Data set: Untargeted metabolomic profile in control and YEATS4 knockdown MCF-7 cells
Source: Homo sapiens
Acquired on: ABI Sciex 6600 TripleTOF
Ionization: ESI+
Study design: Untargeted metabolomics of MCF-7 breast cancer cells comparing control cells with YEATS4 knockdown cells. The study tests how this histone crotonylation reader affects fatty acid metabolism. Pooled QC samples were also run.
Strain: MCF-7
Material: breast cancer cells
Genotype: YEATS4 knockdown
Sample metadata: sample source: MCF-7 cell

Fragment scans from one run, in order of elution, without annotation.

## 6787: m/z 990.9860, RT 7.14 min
{"mz": [120.0839,202.7625,224.9553,227.7696,237.7628,325.2140,327.1684,328.7871,336.1491,343.2176,348.0957,426.2077,439.7174,576.1914,580.7885,589.2967,630.3823,645.3177,660.8398,661.3421,694.3840,740.5327],
 "abundance": [67,33,33,33,33,33,33,33,33,67,67,33,33,67,67,67,67,67,67,100,67,67]}

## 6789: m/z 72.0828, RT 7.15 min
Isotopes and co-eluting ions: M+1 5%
{"mz": [40.9505,42.0341,44.4814,44.7189,45.9090,47.9674,50.0540,51.0001,53.6686,56.0522,56.1585,56.3367,57.2656,57.5882,58.0670,58.7146,58.8665,59.3159,59.6053,60.7149,67.7682,72.0817],
 "abundance": [43,50,50,50,43,43,43,43,50,100,43,43,43,43,43,43,43,43,43,50,50,50]}

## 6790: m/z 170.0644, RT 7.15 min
{"mz": [42.0341,44.0513,56.0522,57.0584,68.0519,70.0653,72.0829,81.0462,83.0614,95.0627,96.0698,97.0780,109.0783,124.0901],
 "abundance": [3,5,5,3,3,11,100,3,17,3,13,4,6,27]}

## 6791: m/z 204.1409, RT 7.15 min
{"mz": [43.0193,53.0404,55.0550,56.0501,60.0423,68.0519,69.0327,70.0676,72.0829,73.0310,80.0510,81.0487,83.0614,84.0815,85.0300,96.0477,97.0309,98.0650,124.0917,126.0610,138.0591,144.0694],
 "abundance": [5,5,5,8,5,5,5,8,51,5,5,8,14,100,28,31,14,11,32,8,14,11]}

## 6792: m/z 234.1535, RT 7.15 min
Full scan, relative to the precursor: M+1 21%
{"mz": [41.0432,43.0193,55.0561,56.0501,62.9337,67.0562,72.0829,78.0382,80.0498,83.0498,84.0853,101.0616,106.0308,110.0713,111.0466,112.0425,113.0638,123.0574,151.8642,155.0780,173.0822,217.1100],
 "abundance": [3,3,7,19,3,3,7,7,10,10,100,10,10,7,29,7,7,93,14,17,14,7]}

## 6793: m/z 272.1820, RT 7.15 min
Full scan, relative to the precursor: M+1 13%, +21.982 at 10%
{"mz": [60.0575,70.0665,71.0877,72.0829,75.0298,87.0453,93.0456,98.0622,112.0931,115.0887,116.0723,123.0590,130.1088,140.0827,153.0719,157.1201,158.1046,175.1238,195.1155,213.1318,238.1249,272.1785],
 "abundance": [7,100,4,4,7,4,4,4,9,7,26,18,4,4,9,4,4,29,7,7,9,15]}

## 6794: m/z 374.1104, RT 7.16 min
{"mz": [70.0665,84.0827,102.0573,115.0902,116.0768,128.8933,129.1072,130.0527,133.0638,136.0634,148.0677,155.0833,180.0813,181.1049,197.1131,209.1071,245.1174,272.1483,287.1480,317.1971,329.1670,356.2159],
 "abundance": [100,36,24,24,24,12,12,12,24,36,24,36,24,73,48,24,36,24,48,24,24,36]}

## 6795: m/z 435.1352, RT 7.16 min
{"mz": [76.0228,128.0379,134.0512,136.0519,145.0630,147.1167,148.1258,150.0546,153.0459,156.0860,158.0869,162.0233,168.0660,179.0530,203.1089,231.1075,233.0622,245.1328,248.0348,284.0676,308.1147,394.0390],
 "abundance": [33,22,22,11,11,11,22,11,11,11,11,54,33,100,22,44,33,22,33,33,44,22]}

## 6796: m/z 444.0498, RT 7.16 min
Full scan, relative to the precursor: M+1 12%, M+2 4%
{"mz": [97.0295,135.0342,152.0617],
 "abundance": [5,3,100]}

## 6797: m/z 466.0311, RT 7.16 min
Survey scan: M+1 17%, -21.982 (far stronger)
{"mz": [67.9488,97.0281,123.0543,125.8765,126.0610,127.0634,129.0976,134.0642,135.0407,138.0591,152.0617,174.0450,198.9821,200.9396,205.0905,216.9879,245.1108,296.9660,314.9783,345.0322,385.1404,425.8917],
 "abundance": [3,8,3,3,3,5,3,5,5,3,100,23,5,43,5,17,5,16,5,5,5,5]}

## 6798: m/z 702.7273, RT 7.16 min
{"mz": [50.9218,60.9177,101.9054,120.0870,166.0968,189.8434,205.9609,231.2101,269.9618,274.1854,283.7503,343.3452,348.1037,368.9697,369.1425,370.6750,378.0630,378.9899,431.2770,466.0061,467.0108,702.7231],
 "abundance": [20,20,20,40,20,20,20,20,20,20,20,20,20,20,20,20,20,20,40,40,40,100]}

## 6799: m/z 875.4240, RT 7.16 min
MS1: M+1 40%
{"mz": [88.1027,119.1525,205.9387,226.1880,247.0221,250.2531,337.0129,348.0775,348.8934,371.4195,375.0550,411.9842,421.4283,429.3762,442.2320,483.7868,484.4578,491.8602,496.3305,702.7380,703.0621,875.4303],
 "abundance": [4,4,4,4,4,4,4,8,4,4,4,4,4,4,4,4,4,4,4,8,11,100]}

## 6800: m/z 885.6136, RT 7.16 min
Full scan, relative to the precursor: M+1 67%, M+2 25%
{"mz": [169.0659,171.9212,201.2385,205.9529,214.8629,272.1738,308.0974,374.4592,404.0754,407.3307,436.3908,469.7939,539.1686,552.8127,601.9633,623.2820,641.9593,664.3309,757.3862,793.7906,875.4636,885.6098],
 "abundance": [3,3,3,3,3,3,3,3,3,3,3,3,3,3,3,3,3,3,7,7,10,100]}

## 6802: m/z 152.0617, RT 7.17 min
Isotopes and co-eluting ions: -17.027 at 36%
{"mz": [40.9217,42.0204,46.0376,48.9289,50.0600,51.0201,53.0087,56.0880,59.0327,68.0310,77.0420,79.0558,81.0449,83.0153,93.0361,106.0698,107.0752,122.0679,134.0659,134.9346,139.9829,150.0150],
 "abundance": [17,17,17,17,17,17,17,17,20,20,40,20,20,20,20,40,100,20,40,20,20,20]}

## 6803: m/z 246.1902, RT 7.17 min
{"mz": [44.0504,46.0662,60.0836,69.0748,70.0665,74.0252,80.0523,84.0827,85.0417,86.0999,87.0597,102.0942,130.0896,136.0699,141.1025,143.1180,144.1454,152.0755,187.1191,189.1702,211.1443,229.1653],
 "abundance": [7,3,17,7,10,3,3,100,3,14,3,7,64,7,10,10,7,7,7,7,10,7]}

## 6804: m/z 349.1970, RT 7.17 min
{"mz": [60.0466,70.0641,84.0428,97.0281,98.0344,115.0887,116.0723,119.0880,130.0639,136.0650,137.0685,138.0690,142.0389,147.0843,170.0321,171.0819,197.1072,203.1069,227.1190,245.1328,262.1612,349.1980],
 "abundance": [4,6,3,10,6,3,3,3,3,90,100,3,3,4,3,4,3,4,7,5,24,13]}

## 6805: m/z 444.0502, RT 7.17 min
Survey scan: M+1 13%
{"mz": [72.0829,97.0309,135.0342,152.0617],
 "abundance": [2,7,3,100]}

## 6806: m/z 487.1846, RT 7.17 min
{"mz": [123.0590,129.1056,143.0373,145.0512,152.0634,167.1254,177.0428,191.8782,209.0746,225.0945,226.0739,229.1334,234.0932,237.1500,237.9124,243.1061,267.0671,326.1931,358.1336,398.2291,416.2397,470.2418],
 "abundance": [15,8,8,4,100,4,4,4,4,4,4,4,4,15,4,39,15,11,19,8,24,8]}

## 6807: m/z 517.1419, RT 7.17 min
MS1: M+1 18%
{"mz": [72.0841,136.0634,137.0619,170.0614,314.1907,348.0801,416.2541,487.2705],
 "abundance": [3,97,3,37,5,100,3,10]}

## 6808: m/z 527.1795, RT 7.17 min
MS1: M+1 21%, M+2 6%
{"mz": [81.9991,128.8885,130.0527,133.0654,136.0667,137.0504,152.1795,157.0673,159.9922,170.0651,171.8180,176.0624,185.0487,192.0476,197.1368,213.1011,230.1173,305.0118,347.1185,348.0880,365.1221,527.1718],
 "abundance": [1,1,1,1,5,1,1,1,1,2,1,1,1,1,2,3,2,2,2,4,2,100]}

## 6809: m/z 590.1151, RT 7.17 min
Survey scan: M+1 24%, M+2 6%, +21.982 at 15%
{"mz": [97.0323,152.0617,248.0835,443.0835,444.0484,461.0892,527.1782,528.1273,572.1405],
 "abundance": [2,100,2,3,49,3,7,2,6]}

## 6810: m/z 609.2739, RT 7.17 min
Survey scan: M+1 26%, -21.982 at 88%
{"mz": [137.0487,152.0634,168.1881,179.0568,186.0710,187.0884,189.9054,204.0995,205.0966,209.9126,216.0552,226.1606,233.0644,245.8440,248.0968,284.0463,308.1024,321.7613,338.1542,444.0603,590.1399,609.2746],
 "abundance": [3,19,3,7,3,3,3,3,7,3,3,3,3,3,3,3,10,3,7,17,17,100]}

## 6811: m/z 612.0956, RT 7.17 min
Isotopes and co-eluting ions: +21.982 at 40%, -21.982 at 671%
{"mz": [79.9542,97.0323,138.0558,143.0860,174.0431,177.0409,197.1368,200.9476,209.8740,213.1216,215.0772,296.9660,305.0045,314.9709,324.0645,357.0865,421.0995,466.0364,491.3149,529.9116,550.1428,609.2746],
 "abundance": [14,14,14,14,28,14,14,7,7,7,7,34,14,76,14,21,14,100,14,21,28,21]}

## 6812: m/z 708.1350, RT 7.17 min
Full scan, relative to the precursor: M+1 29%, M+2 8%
{"mz": [97.0295,118.9884,129.8604,136.0667,176.8895,184.0597,193.1105,204.0955,210.9850,232.0913,250.1331,254.8090,270.1789,428.0522,444.1017,524.0658,542.0932,568.0534,586.0535,612.3450,638.8652,663.4728],
 "abundance": [17,17,8,42,8,8,8,8,8,33,8,8,8,56,17,100,96,17,25,17,17,17]}

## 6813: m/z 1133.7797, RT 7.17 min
{"mz": [226.1268,272.1739,273.1764,371.1731,389.1860,470.2478,471.2449,488.2545,489.2549,497.3016,498.3081,524.0915,568.3348,569.3270,699.3704,700.3892,913.4832,1131.2092,1131.3369,1131.4834,1131.6348,1131.7766],
 "abundance": [13,68,18,13,18,59,13,64,13,52,13,13,100,30,45,22,13,22,53,82,37,18]}

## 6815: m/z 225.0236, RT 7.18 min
{"mz": [44.0494,47.0115,52.0512,56.0522,63.0007,67.9268,68.0438,70.0665,71.8993,74.0361,79.0608,82.0641,83.0025,88.0249,90.0205,94.0692,96.0850,97.0337,98.0984,98.9913,136.0306,139.1280],
 "abundance": [3,3,3,12,3,3,3,12,3,3,3,3,6,35,100,6,26,3,3,12,12,9]}

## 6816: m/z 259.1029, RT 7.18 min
{"mz": [46.0061,57.0690,58.9939,60.0826,62.9215,70.0641,71.0629,82.0654,83.1114,84.0493,86.0999,87.1030,90.0178,96.0864,98.9913,101.0122,104.1105,105.1124,125.0077,126.0059,184.9551,185.0870],
 "abundance": [5,5,5,5,5,5,5,5,5,9,14,9,14,9,9,5,100,71,23,9,9,9]}

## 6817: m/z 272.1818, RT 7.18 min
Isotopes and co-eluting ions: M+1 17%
{"mz": [49.0687,56.0501,60.0575,70.0665,72.0830,75.0286,83.0627,98.0678,112.0902,116.0769,128.0746,151.0531,153.0720,158.0994,161.8571,169.0659,175.1258,181.9912,195.1195,197.0619,213.1299,255.1525],
 "abundance": [3,6,6,100,13,6,6,6,19,19,6,28,9,9,6,6,44,6,9,6,13,6]}

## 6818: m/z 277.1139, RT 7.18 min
{"mz": [56.0491,68.0542,70.0653,76.0412,84.0828,85.0287,99.0598,102.0587,103.0635,116.0708,129.1105,130.0543,131.0934,146.0889,148.0626,149.0321,157.0462,168.1116,196.0649,214.1199,231.1461,241.0901],
 "abundance": [6,3,6,3,100,3,5,18,3,3,3,23,8,3,13,3,3,3,3,3,3,3]}

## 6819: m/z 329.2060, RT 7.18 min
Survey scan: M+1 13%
{"mz": [60.0564,70.0677,80.9754,84.0454,98.9857,100.0582,112.0946,114.1063,116.0739,127.0920,130.0559,140.0878,155.0886,157.1184,158.1029,175.1239,180.0851,197.1093,213.1299,215.1267,255.1547,312.1763],
 "abundance": [11,100,11,16,66,11,16,11,21,29,16,11,21,11,16,54,11,11,11,11,53,27]}

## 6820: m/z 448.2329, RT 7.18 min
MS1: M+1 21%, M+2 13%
{"mz": [116.0739,129.1041,130.0559,133.0330,147.0775,149.0218,151.9855,156.0457,158.0799,164.0547,170.0633,173.0416,175.1295,199.1230,204.1578,241.1403,272.1786,329.2029,330.1495,373.2012,404.2112,448.2371],
 "abundance": [10,21,5,5,10,5,5,5,5,5,10,5,10,5,5,21,10,10,10,10,10,100]}

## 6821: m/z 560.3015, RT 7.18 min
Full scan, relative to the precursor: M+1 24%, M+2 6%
{"mz": [70.0677,136.0667,155.0886,158.0958,175.1295,299.0015,299.9914,338.1983,348.0881,381.2204,397.9965,399.2171,448.2490,456.2436,462.0646,542.2930,543.2589,558.5508,560.2993],
 "abundance": [1,1,1,1,1,1,1,1,1,1,1,1,1,1,1,3,2,1,100]}

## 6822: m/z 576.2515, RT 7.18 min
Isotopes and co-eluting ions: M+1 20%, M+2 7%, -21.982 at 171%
{"mz": [44.0504,54.0482,112.0574,118.1040,136.0733,138.0394,157.0620,169.0788,179.0306,202.8267,264.1127,272.3293,273.1231,296.1433,309.1543,313.1504,332.1648,346.0407,348.0907,358.1869,546.1847,560.3093],
 "abundance": [4,4,4,4,9,4,4,4,4,4,4,4,4,4,4,4,78,4,4,4,9,100]}

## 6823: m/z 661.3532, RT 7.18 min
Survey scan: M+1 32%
{"mz": [94.9847,123.0606,136.0683,157.0990,158.0446,191.0712,219.0818,247.1128,249.1206,250.1109,255.7769,290.3338,332.1648,343.1293,348.0776,415.0594,425.0599,428.0670,539.0970,576.2424,659.2950,661.3498],
 "abundance": [1,15,2,1,1,1,1,1,1,1,1,1,3,2,8,2,2,2,2,3,3,100]}

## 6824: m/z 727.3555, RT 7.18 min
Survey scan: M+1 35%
{"mz": [70.0724,115.0903,123.0513,136.0651,154.9032,166.0063,220.9015,223.0813,248.8457,274.0924,294.6891,302.1592,348.0593,367.6536,373.0628,390.8236,413.1405,426.2226,428.2269,430.2097,661.3426,727.3561],
 "abundance": [3,3,3,6,3,3,3,6,3,3,3,3,3,3,3,3,3,15,3,3,27,100]}

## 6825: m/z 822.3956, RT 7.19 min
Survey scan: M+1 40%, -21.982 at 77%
{"mz": [50.9549,72.9530,127.9983,207.8288,217.9869,235.8728,235.9958,252.1019,288.1564,327.3059,348.2848,359.9205,362.7790,367.2307,369.4559,375.1096,426.1993,520.7863,563.0137,622.2863,727.3599,822.4024],
 "abundance": [1,1,1,1,1,1,1,1,1,1,1,1,1,1,1,1,1,1,1,1,7,100]}

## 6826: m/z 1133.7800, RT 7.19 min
{"mz": [226.1205,272.1740,273.1718,371.1678,389.1834,470.2419,488.2547,489.2675,497.2986,498.2958,568.3350,569.3272,699.3745,700.3932,822.3943,913.4920,927.5029,1131.2051,1131.3374,1131.4982,1131.6257,1131.7817],
 "abundance": [10,100,16,12,10,45,41,10,84,12,77,30,14,10,16,10,10,12,65,71,38,25]}

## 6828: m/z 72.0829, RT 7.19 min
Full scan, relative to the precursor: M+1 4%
{"mz": [42.0386,42.9603,45.2600,56.0543,58.0531,60.0063,60.8738,61.5975,62.9850,63.4476,63.6605,63.8097,64.1357,64.6206,65.3025,68.3792,68.4990,68.7633,69.4362,69.7128,69.8490,72.0854],
 "abundance": [100,86,100,100,86,86,100,86,86,86,86,86,86,86,86,86,86,86,86,86,86,100]}

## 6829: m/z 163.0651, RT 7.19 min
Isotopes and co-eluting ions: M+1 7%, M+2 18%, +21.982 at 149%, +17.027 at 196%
{"mz": [40.9820,43.0183,43.9627,45.0362,46.9951,50.0014,52.9238,54.0358,54.9508,57.0732,58.0349,63.9322,72.0484,77.0407,78.9896,80.0523,82.0144,86.0321,90.9643,102.9694,135.0604,136.0454],
 "abundance": [29,100,29,67,33,29,29,29,29,33,29,33,33,33,67,33,33,33,33,33,33,33]}

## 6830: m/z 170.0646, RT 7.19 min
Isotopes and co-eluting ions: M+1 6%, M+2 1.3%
{"mz": [42.0350,44.0504,56.0491,57.0594,70.0665,72.0830,83.0640,96.0684,124.0917],
 "abundance": [3,5,2,2,7,100,6,5,10]}

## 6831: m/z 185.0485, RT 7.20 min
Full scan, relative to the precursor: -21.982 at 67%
{"mz": [43.0193,44.0466,45.0362,56.0512,57.0573,58.9798,60.0826,61.0846,70.0676,72.0842,81.0450,83.0627,84.0003,86.0986,87.1017,96.0698,98.9899,99.9950,102.9708,124.0901,125.0029,126.0090],
 "abundance": [2,2,2,5,5,2,2,7,12,100,5,7,7,5,47,7,9,5,5,12,15,12]}

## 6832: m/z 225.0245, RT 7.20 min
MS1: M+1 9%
{"mz": [44.0513,55.0185,56.0512,70.0653,72.0842,79.0558,82.0335,82.9999,88.0209,89.0272,90.0178,94.0624,96.0822,97.0323,98.9857,101.0094,105.0375,113.1087,135.0359,136.0257,139.1263,207.1547],
 "abundance": [9,3,6,16,3,6,3,6,21,6,100,6,50,6,21,9,6,6,6,26,6,6]}

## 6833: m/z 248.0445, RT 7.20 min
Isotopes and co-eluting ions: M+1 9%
{"mz": [70.0676,72.0830,136.0683,137.0685,149.0664],
 "abundance": [5,100,11,11,3]}

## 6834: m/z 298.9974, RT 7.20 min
{"mz": [67.0551,70.0653,72.0818,94.0365,118.8888,123.0871,136.0716,136.9336,137.0652,141.0658,154.9416,168.0515,175.0960,181.0747,193.0949,196.0964,196.9632,198.0001,199.9070,200.2231,247.2807,257.7428],
 "abundance": [20,20,80,20,20,20,20,100,20,20,20,20,20,20,20,17,20,17,17,17,20,20]}

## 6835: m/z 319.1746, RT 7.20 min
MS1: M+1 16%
{"mz": [70.0653,84.0828,96.0491,98.0636,108.0475,109.0328,126.0563,127.0428,129.1057,130.0912,138.0592,144.0695,145.0631,147.1201,150.0598,168.0697,186.1304,204.1417,206.0255,248.0459,284.0677,299.3661],
 "abundance": [5,52,9,18,14,18,100,9,55,18,14,9,9,18,46,81,9,18,42,23,14,9]}

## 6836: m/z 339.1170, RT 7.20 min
{"mz": [70.0676,72.0818,84.0467,85.0404,109.0827,113.0385,126.0563,129.1025,130.0527,131.0483,153.0737,155.0868,156.0896,158.9540,170.0615,181.0634,182.0746,185.0487,239.1019,256.1029,257.1137,322.0766],
 "abundance": [4,96,4,7,4,4,4,4,7,11,11,69,9,7,75,100,13,9,7,42,7,7]}

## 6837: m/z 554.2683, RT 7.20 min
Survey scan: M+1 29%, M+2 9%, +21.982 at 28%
{"mz": [70.0665,72.0794,116.0708,155.0868,170.0651,177.0372,181.0671,195.1214,213.1299,227.0767,310.1855,324.1278,342.1407,363.0976,425.2250,439.2080,554.2744],
 "abundance": [6,3,3,3,5,3,8,9,29,3,100,5,5,3,3,6,5]}

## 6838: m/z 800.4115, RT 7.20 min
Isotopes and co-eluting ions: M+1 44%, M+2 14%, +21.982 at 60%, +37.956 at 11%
{"mz": [70.0441,148.1566,159.0940,213.1278,228.9548,245.0823,247.0929,254.7507,304.1265,309.2111,310.1855,316.1668,343.1683,356.2133,363.0842,387.2063,396.1985,414.2180,457.2497,485.2532,554.2777,800.4130],
 "abundance": [6,6,12,18,6,6,6,6,6,6,18,29,12,6,6,18,18,23,12,67,12,100]}

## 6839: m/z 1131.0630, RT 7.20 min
{"mz": [86.0973,226.1226,272.1716,273.1765,297.1599,353.1617,371.1678,389.1722,470.2419,471.2542,488.2546,489.2519,497.2923,498.2925,568.3316,569.3472,699.3892,800.4369,913.5046,927.4900,1128.9088,1131.0773],
 "abundance": [8,10,95,10,8,6,15,6,51,17,51,10,74,10,100,23,12,12,8,8,8,10]}

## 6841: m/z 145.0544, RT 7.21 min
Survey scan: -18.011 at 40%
{"mz": [40.0214,44.0513,45.0474,50.9539,56.0511,57.0329,58.0713,61.0142,62.9304,65.0098,67.0424,71.0628,72.0841,75.0042,77.0308,80.9298,81.9635,82.0742,85.0805,103.9614,131.9701,142.0958],
 "abundance": [2,2,2,2,2,2,2,2,100,2,2,2,2,2,2,2,2,2,2,10,10,2]}

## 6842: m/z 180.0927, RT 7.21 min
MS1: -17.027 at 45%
{"mz": [45.0361,53.0445,55.0560,56.9660,57.0700,61.0318,62.9326,68.0507,70.0676,84.0737,85.0300,88.0367,90.0218,95.0367,96.0505,97.0419,98.0608,109.0665,121.0854,131.9604,134.0984,135.0701],
 "abundance": [67,33,67,100,33,33,100,33,67,33,33,33,33,33,33,33,33,33,33,33,67,33]}

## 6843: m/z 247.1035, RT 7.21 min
{"mz": [56.0511,70.0664,84.0453,112.0440,116.0723,119.0389,136.0650,148.0676,174.0820,176.0661,190.0778,202.0806,230.0809],
 "abundance": [3,6,4,3,3,4,100,9,2,2,3,3,2]}

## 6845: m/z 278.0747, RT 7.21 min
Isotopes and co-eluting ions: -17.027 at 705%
{"mz": [61.0307,69.0327,80.9753,85.0313,91.0420,97.0322,98.9870,109.0313,116.0132,127.0412,145.0562],
 "abundance": [2,5,3,28,3,11,100,5,4,7,4]}

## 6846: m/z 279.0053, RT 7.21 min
{"mz": [57.0711,80.9741,84.0466,85.0300,86.0321,97.0309,98.9856,130.0542,145.9598,149.0268,201.0531],
 "abundance": [12,3,3,5,4,2,28,3,4,100,10]}

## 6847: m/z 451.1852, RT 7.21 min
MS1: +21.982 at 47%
{"mz": [57.0668,84.0453,98.9884,120.0669,126.0563,130.0574,133.0686,136.0650,138.0574,144.0677,149.0268,167.0835,168.0732,169.0640,195.0467,204.0934,213.0641,214.0499,230.0937,231.0733,248.0967,279.1010],
 "abundance": [5,15,10,5,100,5,5,15,10,10,46,5,10,5,10,25,10,10,10,25,29,10]}

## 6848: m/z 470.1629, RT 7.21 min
{"mz": [76.0215,97.0322,112.0514,126.0594,130.0542,136.0715,142.0556,162.0250,170.0320,173.0951,179.0549,208.0638,226.0717,238.0793,243.0556,247.0795,256.0960,269.0643,291.0812,323.0810,386.1200,434.1447],
 "abundance": [22,34,56,22,45,22,22,22,34,34,45,100,34,66,56,34,56,45,34,34,99,34]}

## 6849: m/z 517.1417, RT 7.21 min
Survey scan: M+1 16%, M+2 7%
{"mz": [72.0817,136.0650,170.0595,314.1806,348.0878],
 "abundance": [4,57,30,4,100]}

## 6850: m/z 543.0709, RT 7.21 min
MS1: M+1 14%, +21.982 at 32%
{"mz": [49.0716,120.9679,121.0916,136.0699,137.0668,170.0614,184.0825,185.0467,227.1147,283.0286,348.0826,374.1736,381.0034,428.0608,429.0529,517.2513],
 "abundance": [2,19,2,5,2,6,2,36,2,100,9,11,5,2,5,2]}

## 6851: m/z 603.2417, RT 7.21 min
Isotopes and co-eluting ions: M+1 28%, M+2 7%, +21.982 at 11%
{"mz": [129.1040,136.0666,147.0757,214.0807,227.1083,258.1083,259.1004,273.1229,278.9226,283.0239,291.1316,309.1342,327.1302,344.1659,359.2141,374.1708,375.1773,456.1832,456.2883,482.9647,585.2405,603.2465],
 "abundance": [6,6,9,6,6,6,14,9,11,11,14,11,100,6,9,11,9,14,9,9,14,98]}

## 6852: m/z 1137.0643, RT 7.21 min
{"mz": [155.9245,189.9480,226.1225,272.1668,273.1763,273.8131,327.1328,353.1535,470.2477,471.2478,488.2574,497.2920,568.3346,569.3334,603.2465,603.3535,699.3665,1134.5011,1134.6337,1134.9036,1135.0834,1137.0682],
 "abundance": [33,16,16,100,33,16,33,33,33,49,33,82,33,49,49,33,33,82,49,33,33,49]}
